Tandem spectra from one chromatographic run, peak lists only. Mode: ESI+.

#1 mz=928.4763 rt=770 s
86.0972:24
91.9305:5
125.0002:13
184.0737:100
185.0770:6
928.4699:12

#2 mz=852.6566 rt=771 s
86.0972:16
125.0002:8
184.0737:100
185.0772:5
794.6062:11

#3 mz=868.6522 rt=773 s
86.0972:16
125.0002:9
184.0737:100
185.0773:4
810.6007:12

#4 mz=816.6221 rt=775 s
60.0817:3
86.0972:17
125.0002:8
184.0736:100
185.0771:3
758.5707:15
759.5725:3

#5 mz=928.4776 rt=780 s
86.0972:23
125.0001:14
184.0736:100
185.0775:6
928.4800:7

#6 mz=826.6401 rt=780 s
60.0817:4
86.0972:18
125.0002:9
184.0737:100
185.0775:4
768.5902:13
769.5984:3

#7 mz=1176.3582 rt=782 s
86.0972:29
125.0003:14
146.9823:19
184.0738:100
599.5005:3
760.5857:4
761.5912:3
782.5698:11
783.5708:3
832.5792:3

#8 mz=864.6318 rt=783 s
86.0971:18
125.0003:10
184.0736:100
185.0769:6
806.5718:10

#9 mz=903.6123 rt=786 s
86.0972:22
124.9999:11
184.0738:100
185.0771:3
885.6027:8

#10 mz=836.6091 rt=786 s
60.0817:4
86.0972:19
125.0002:11
184.0737:100
185.0773:5
836.6168:8

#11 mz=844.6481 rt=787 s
86.0971:14
125.0002:8
184.0736:100
786.6024:13
787.6035:3

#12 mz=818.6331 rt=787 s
60.0816:3
86.0971:14
125.0002:8
184.0736:100
760.5859:15
761.5875:4

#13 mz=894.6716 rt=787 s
86.0972:17
125.0002:10
184.0736:100
185.0773:5
835.6046:3
836.6151:13
837.6178:4

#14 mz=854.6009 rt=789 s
86.0971:19
91.9318:5
125.0002:10
184.0737:100
185.0779:5
854.6096:7

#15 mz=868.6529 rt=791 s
86.0972:18
125.0002:9
184.0737:100
810.6017:23
811.6057:5

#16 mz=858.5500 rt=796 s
60.0817:4
86.0971:21
125.0001:9
146.9819:7
184.0736:100
185.0769:3
675.5338:3

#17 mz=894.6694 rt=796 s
86.0971:19
125.0001:9
184.0735:100
185.0771:4
836.6170:15
837.6214:6

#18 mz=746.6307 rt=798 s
60.0816:4
81.0706:4
86.0971:16
95.0861:4
125.0001:11
184.0735:100
185.0771:10
604.5389:11
605.5409:5

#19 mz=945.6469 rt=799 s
86.0972:24
125.0001:14
146.9820:5
184.0736:100
185.0772:4
945.6540:5

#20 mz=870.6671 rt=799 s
86.0971:16
125.0002:9
184.0736:100
185.0772:5
812.6157:14
813.6207:4

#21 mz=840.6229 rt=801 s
60.0817:4
86.0972:22
125.0002:11
184.0736:100
185.0773:9
782.5692:10
783.5717:4

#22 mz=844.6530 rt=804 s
60.0817:3
86.0971:17
125.0001:8
184.0736:100
786.6014:14
787.6047:4

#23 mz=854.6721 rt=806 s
60.0816:4
86.0971:16
125.0002:10
184.0736:100
185.0776:4
796.6226:14
797.6250:3

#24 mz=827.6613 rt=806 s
60.0817:4
86.0971:20
125.0002:11
184.0736:100
185.0771:6

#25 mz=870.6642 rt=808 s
86.0971:16
125.0002:10
184.0736:100
185.0772:5
812.6163:14
813.6201:4

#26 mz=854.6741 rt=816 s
60.0816:3
86.0972:16
125.0002:9
184.0737:100
185.0772:4
796.6212:11
797.6291:3

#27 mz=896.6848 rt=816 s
86.0971:18
125.0001:9
184.0736:100
185.0771:4
838.6328:13
839.6359:4

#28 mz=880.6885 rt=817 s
86.0971:19
91.9333:3
124.9998:7
184.0737:100
185.0760:4
822.6371:16
823.6388:6

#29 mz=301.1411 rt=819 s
56.9129:3
91.9306:18
106.0658:19
140.8697:4
256.2302:3
276.9564:3
301.1426:100

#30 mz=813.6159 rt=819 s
60.0817:4
86.0971:19
125.0001:12
184.0736:100
185.0772:14

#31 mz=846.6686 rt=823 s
60.0817:4
86.0971:15
125.0002:8
184.0736:100
185.0770:5
788.6161:11
789.6229:4

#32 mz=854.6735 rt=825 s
60.0816:3
86.0971:19
91.9300:4
125.0001:9
184.0736:100
185.0773:4
796.6212:12
797.6206:3

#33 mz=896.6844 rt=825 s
86.0970:18
125.0002:10
146.9821:4
184.0735:100
185.0769:5
837.6076:4
838.6354:13
839.6335:5

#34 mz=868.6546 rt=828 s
86.0971:16
91.9307:3
125.0001:8
146.9820:4
184.0737:100
810.6012:14
811.5875:3

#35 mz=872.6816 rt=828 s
86.0972:18
125.0003:9
184.0737:100
185.0776:6
814.6324:11
815.6387:4

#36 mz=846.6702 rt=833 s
59.0613:3
60.0817:3
86.0972:16
125.0002:8
184.0737:100
185.0774:5
788.6159:12
789.6205:3

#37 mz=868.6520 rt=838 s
86.0972:22
125.0002:10
146.9821:4
184.0737:100
185.0772:3
810.6019:12
811.6094:3

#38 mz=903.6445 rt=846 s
71.0738:4
86.0971:46
91.9299:4
125.0001:12
146.9820:15
184.0737:100
185.0771:5
652.5992:34
653.6074:7
776.5917:10
835.6651:41
836.6760:15

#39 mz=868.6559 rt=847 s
86.0972:19
125.0003:9
184.0737:100
810.6006:11

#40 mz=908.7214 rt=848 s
86.0971:18
125.0000:11
184.0737:100
185.0767:4
850.6679:15
851.6710:6

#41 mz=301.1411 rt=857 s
59.0612:3
91.9297:2
102.0917:3
106.0657:7
187.1290:2
301.1420:100

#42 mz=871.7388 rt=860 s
86.0971:18
125.0001:9
184.0735:100
185.0768:4
813.6923:10

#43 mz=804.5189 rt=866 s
60.0817:4
86.0971:19
87.1004:3
125.0002:11
184.0737:100
185.0772:24
186.0780:12
367.3368:4
385.3470:6

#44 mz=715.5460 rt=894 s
71.9517:3
73.0291:3
90.9772:23
91.9328:19
95.0861:3
282.2794:4
647.5591:100
648.5620:31

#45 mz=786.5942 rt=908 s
81.0706:3
86.0971:18
95.0861:4
125.0001:10
159.1173:3
184.0735:100
367.3361:9
385.3470:7
403.3133:3
786.6003:4

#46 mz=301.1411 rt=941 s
53.0023:1
53.9742:1
65.0327:1
91.9292:10
91.9356:5
106.0655:8
183.9704:1
189.2199:1
270.3400:2
301.1415:100

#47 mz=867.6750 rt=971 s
86.0972:22
88.1129:4
91.9272:5
91.9334:19
104.1075:3
125.0001:5
184.0736:100
367.3390:4
399.3618:3
582.3915:3
849.6601:11
867.6779:13

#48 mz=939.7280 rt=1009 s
80.9486:100
91.9307:7
95.0863:5
97.9741:4
577.5148:3
881.7572:66
882.7643:23

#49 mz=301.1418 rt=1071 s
98.0433:1
102.0919:1
106.0655:2
107.9674:1
136.8264:1
209.7723:1
301.1415:100

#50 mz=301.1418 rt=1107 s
69.8935:1
76.9405:1
106.0656:5
148.0593:1
301.1416:100

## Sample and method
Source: Homo sapiens
MS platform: Q-Exactive
Preparation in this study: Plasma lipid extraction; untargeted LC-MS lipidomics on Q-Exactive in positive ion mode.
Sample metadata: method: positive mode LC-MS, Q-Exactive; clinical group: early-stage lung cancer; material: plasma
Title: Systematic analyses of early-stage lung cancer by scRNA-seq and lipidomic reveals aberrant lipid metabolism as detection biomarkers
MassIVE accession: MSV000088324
